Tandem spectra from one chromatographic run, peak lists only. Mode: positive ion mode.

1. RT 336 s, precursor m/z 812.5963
mz,rel. int. %
184.072,15
752.515,6
754.536,100
812.594,49

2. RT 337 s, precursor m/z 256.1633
mz,rel. int. %
59.051,11
77.040,14
84.082,16
89.061,10
105.035,41
111.054,6
117.086,3
127.086,58
133.086,20
154.090,3
155.048,9
155.082,3
163.074,96
173.086,7
195.954,8
196.107,6
196.145,8
197.092,6
214.152,8
239.124,22
239.146,100
256.166,71

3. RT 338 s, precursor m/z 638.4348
mz,rel. int. %
88.112,24
271.208,1
279.111,1
335.173,1
453.122,2
509.186,9
565.249,5
621.310,36
638.435,100

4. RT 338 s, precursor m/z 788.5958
mz,rel. int. %
184.073,16
729.463,2
730.539,100
788.600,46

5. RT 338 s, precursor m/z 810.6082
mz,rel. int. %
184.073,11
625.515,1
627.492,1
725.553,1
751.484,1
752.521,2
752.556,1
810.597,100

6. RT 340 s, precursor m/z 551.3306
mz,rel. int. %
88.111,2
327.076,25
383.141,33
383.173,2
439.203,77
459.384,2
464.300,2
469.309,2
495.268,63
519.401,4
551.335,100

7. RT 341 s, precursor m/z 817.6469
mz,rel. int. %
184.073,12
219.174,6
576.268,2
730.539,100
817.646,8

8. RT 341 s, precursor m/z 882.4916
mz,rel. int. %
184.073,5
185.073,2
219.173,2
309.275,1
446.161,8
603.535,3
604.535,7
605.542,14
664.321,8
780.551,9
781.558,52
794.552,1
795.553,3
795.601,1
865.568,3
882.496,100

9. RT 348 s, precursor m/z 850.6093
mz,rel. int. %
184.072,11
792.554,100
850.606,33

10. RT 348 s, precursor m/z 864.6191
mz,rel. int. %
184.073,12
604.540,5
806.572,100

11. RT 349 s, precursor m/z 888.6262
mz,rel. int. %
184.073,9
627.534,5
628.540,29
830.571,100
888.620,31

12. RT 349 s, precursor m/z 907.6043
mz,rel. int. %
184.072,3
341.309,3
342.309,4
343.313,3
627.533,8
628.539,51
629.544,41
630.547,100
806.568,20
807.574,3
890.578,36
907.604,47

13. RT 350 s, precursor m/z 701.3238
mz,rel. int. %
184.073,100
549.426,7

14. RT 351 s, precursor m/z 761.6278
mz,rel. int. %
184.073,27
703.575,100

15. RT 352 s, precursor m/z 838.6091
mz,rel. int. %
184.074,11
780.556,100
838.606,29

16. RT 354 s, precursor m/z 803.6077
mz,rel. int. %
184.074,46
185.076,2
219.176,4
220.178,3
413.267,52
598.495,3
619.471,5
620.475,28
743.462,4
744.467,34
744.555,7
745.559,100
778.536,4
782.571,19
783.576,18

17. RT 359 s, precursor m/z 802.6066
mz,rel. int. %
184.073,16
219.174,11
220.177,5
597.489,3
619.472,39
743.465,45
744.556,100
785.529,2

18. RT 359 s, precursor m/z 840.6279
mz,rel. int. %
184.073,21
657.488,7
781.480,8
782.573,100

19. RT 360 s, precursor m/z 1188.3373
mz,rel. int. %
645.487,15
707.458,8
719.456,7
729.526,7
740.582,8
745.485,17
751.575,23
752.578,9
766.536,76
767.542,22
778.536,22
790.552,8
802.541,10
803.554,7
804.556,100
805.553,21
816.560,18
828.554,96
829.554,22
830.553,10
1157.282,11
1184.490,7

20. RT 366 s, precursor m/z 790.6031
mz,rel. int. %
184.073,40
607.477,2
649.514,5
732.553,100
756.556,2
757.551,3

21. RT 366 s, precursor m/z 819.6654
mz,rel. int. %
184.072,53
185.074,5
478.331,3
550.335,3
551.330,2
603.528,3
630.550,3
646.479,3
647.495,4
648.511,2
718.601,7
732.556,100
761.583,7
771.490,3
806.570,22
807.571,13
808.575,18
809.588,11
810.591,6

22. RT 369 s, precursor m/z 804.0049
mz,rel. int. %
184.073,52
185.075,5
599.512,2
621.486,12
745.478,13
758.573,4
782.569,74
783.572,100
784.575,51

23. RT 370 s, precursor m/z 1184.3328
mz,rel. int. %
184.072,5
621.469,3
718.603,2
745.488,4
758.576,9
780.546,11
781.564,2
782.570,48
783.586,3
804.554,78
805.538,3
805.567,3
806.568,10
828.550,13
829.559,2
1184.337,100

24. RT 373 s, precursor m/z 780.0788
mz,rel. int. %
184.073,59
185.076,8
579.534,6
597.487,8
721.485,10
758.568,71
759.573,100
760.576,51

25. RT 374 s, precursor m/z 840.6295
mz,rel. int. %
184.073,13
782.570,100

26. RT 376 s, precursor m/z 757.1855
mz,rel. int. %
184.072,100
185.078,14
414.220,5
502.331,9
575.506,13
754.546,5

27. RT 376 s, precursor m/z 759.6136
mz,rel. int. %
86.097,4
125.000,10
184.072,100
184.856,3
184.962,5
185.075,38
496.339,3
497.343,4
576.507,3
757.153,17

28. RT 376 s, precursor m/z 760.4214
mz,rel. int. %
86.097,2
125.000,6
184.073,100
185.076,52
186.077,26
758.148,9

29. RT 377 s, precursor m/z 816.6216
mz,rel. int. %
184.072,13
758.570,100
816.622,24

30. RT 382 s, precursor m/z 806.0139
mz,rel. int. %
184.072,87
185.076,8
597.481,3
621.487,2
622.494,13
623.501,7
647.510,3
648.506,2
721.476,2
746.483,10
747.494,10
747.561,5
759.582,3
771.484,4
772.497,3
780.558,25
781.556,23
782.547,2
783.571,4
784.586,67
785.588,100
786.596,49

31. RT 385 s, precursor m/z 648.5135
mz,rel. int. %
336.235,3
337.273,100
339.290,3
379.284,3
613.480,47
631.493,18

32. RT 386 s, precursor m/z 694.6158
mz,rel. int. %
327.201,4
407.258,3
579.535,100
694.618,41

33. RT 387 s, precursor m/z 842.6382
mz,rel. int. %
184.073,11
659.501,10
783.495,13
784.587,100

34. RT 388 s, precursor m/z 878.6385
mz,rel. int. %
184.073,10
820.588,100
878.641,25

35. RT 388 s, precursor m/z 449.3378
mz,rel. int. %
59.062,53
350.346,4
366.174,2
431.432,2
449.340,100

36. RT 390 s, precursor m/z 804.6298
mz,rel. int. %
184.073,32
413.266,8
414.269,9
599.502,7
621.484,80
745.476,100
746.569,75
782.571,10
783.573,10
784.583,8
785.592,6

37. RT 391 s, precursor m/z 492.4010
mz,rel. int. %
60.084,3
100.112,2
101.111,4
102.129,100
251.051,8
307.111,10
363.172,28
419.231,13
475.295,45

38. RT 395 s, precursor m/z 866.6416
mz,rel. int. %
184.073,10
808.585,100
866.638,25

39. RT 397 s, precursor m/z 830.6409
mz,rel. int. %
184.073,14
647.503,9
771.494,9
772.586,100

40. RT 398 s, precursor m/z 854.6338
mz,rel. int. %
184.072,11
796.586,100
854.632,46

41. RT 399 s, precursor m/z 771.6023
mz,rel. int. %
184.073,17
185.077,4
186.077,3
504.349,1
577.527,1
599.506,3
723.496,4
760.588,30
761.581,1
763.602,1
771.599,100

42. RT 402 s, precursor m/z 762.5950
mz,rel. int. %
86.097,1
125.000,2
184.072,28
185.075,15
186.077,8
760.157,2
762.590,100

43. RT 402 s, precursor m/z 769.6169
mz,rel. int. %
184.073,100
185.076,13
628.544,3
760.585,81
761.588,78
767.136,2

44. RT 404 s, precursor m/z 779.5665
mz,rel. int. %
184.073,2
221.045,1
321.212,1
389.302,1
445.265,1
478.331,7
504.347,11
506.359,1
577.490,1
577.526,5
580.536,1
596.528,1
607.565,14
610.523,2
638.432,1
638.561,5
651.442,5
666.278,1
720.524,1
744.616,2
760.581,4
779.561,100

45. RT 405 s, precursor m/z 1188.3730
mz,rel. int. %
184.073,9
723.496,3
760.590,67
761.600,2
782.569,86
783.565,2
783.592,3
784.559,3
784.591,2
797.521,6
810.603,2
832.584,6
833.591,2
834.605,40
856.584,60
857.603,5
1188.369,100

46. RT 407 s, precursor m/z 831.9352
mz,rel. int. %
184.073,41
185.077,3
786.602,2
810.600,73
811.604,100
812.608,37

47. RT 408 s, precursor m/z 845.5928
mz,rel. int. %
184.074,20
673.519,3
758.571,6
762.585,6
786.609,12
787.604,100
797.516,2
810.608,3
811.599,3
832.597,2
833.585,3
834.603,22
836.611,2

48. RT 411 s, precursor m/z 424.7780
mz,rel. int. %
125.001,2
163.019,6
232.079,2
239.150,4
323.231,4
343.197,100
424.782,44

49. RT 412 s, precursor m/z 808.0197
mz,rel. int. %
184.073,36
185.076,5
786.603,66
787.605,100
788.605,47

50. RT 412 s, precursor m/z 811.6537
mz,rel. int. %
86.098,4
125.000,10
184.073,100
184.961,3
185.075,37
524.370,3
525.375,4
809.016,19

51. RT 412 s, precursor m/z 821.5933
mz,rel. int. %
184.072,40
185.075,4
526.322,2
649.515,13
652.544,3
749.523,3
773.510,16
786.576,4
786.613,4
787.593,3
787.628,3
808.571,5
808.601,2
809.598,4
810.598,100
811.595,3
812.615,4
813.615,3
814.596,3

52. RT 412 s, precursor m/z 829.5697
mz,rel. int. %
184.072,7
506.361,7
526.296,1
526.331,11
550.335,1
627.551,2
687.440,3
688.268,1
810.596,2
810.620,1
811.677,2
826.899,1
829.576,100

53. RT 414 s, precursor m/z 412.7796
mz,rel. int. %
86.098,2
163.013,3
319.194,100
323.224,8
412.778,46

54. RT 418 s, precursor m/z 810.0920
mz,rel. int. %
124.999,2
184.073,100
625.516,3
626.522,8
649.522,3
749.509,3
750.514,9
773.514,3
786.602,16
787.604,14
808.013,4
808.583,18
810.090,13

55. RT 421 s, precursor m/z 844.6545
mz,rel. int. %
184.074,10
786.603,100
844.656,22

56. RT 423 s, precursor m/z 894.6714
mz,rel. int. %
184.073,8
809.590,3
811.606,4
836.617,100
894.668,27

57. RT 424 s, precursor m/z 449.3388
mz,rel. int. %
59.062,81
350.342,6
449.339,100

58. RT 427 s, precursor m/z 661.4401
mz,rel. int. %
339.283,3
437.171,1
437.183,3
493.250,9
549.291,1
549.320,9
605.379,24
661.437,100

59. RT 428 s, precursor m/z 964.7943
mz,rel. int. %
413.266,18
574.517,100
964.795,55

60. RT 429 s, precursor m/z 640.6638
mz,rel. int. %
88.112,100
89.115,18
264.265,12
265.269,9
282.279,6
534.534,5
535.529,38
553.527,6
553.548,13
574.518,5
622.538,4
622.567,4
622.618,4
623.402,9

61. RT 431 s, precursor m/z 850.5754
mz,rel. int. %
184.073,48
185.077,2
762.604,12
763.603,100
768.602,2
790.498,3
791.502,33

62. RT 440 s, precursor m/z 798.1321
mz,rel. int. %
184.073,74
185.077,6
601.511,9
602.521,7
605.551,3
627.535,9
628.539,5
656.574,12
725.514,12
726.509,8
748.568,4
751.507,4
751.531,10
752.530,10
762.601,24
784.584,100
785.588,87
785.663,9
786.602,4
788.618,38
789.617,31
790.629,21

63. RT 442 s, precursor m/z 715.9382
mz,rel. int. %
86.098,2
271.209,2
321.211,70
323.228,7
413.785,32
504.348,12
506.363,98
507.382,4
617.190,4
715.946,100

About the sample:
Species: Rattus norvegicus
Method: RP LC-QTOF
Time: 4 week of age
Strain: high capacity runner (HCR)
Material: plasma
Treatment: untrained control
Sex: Male
Study: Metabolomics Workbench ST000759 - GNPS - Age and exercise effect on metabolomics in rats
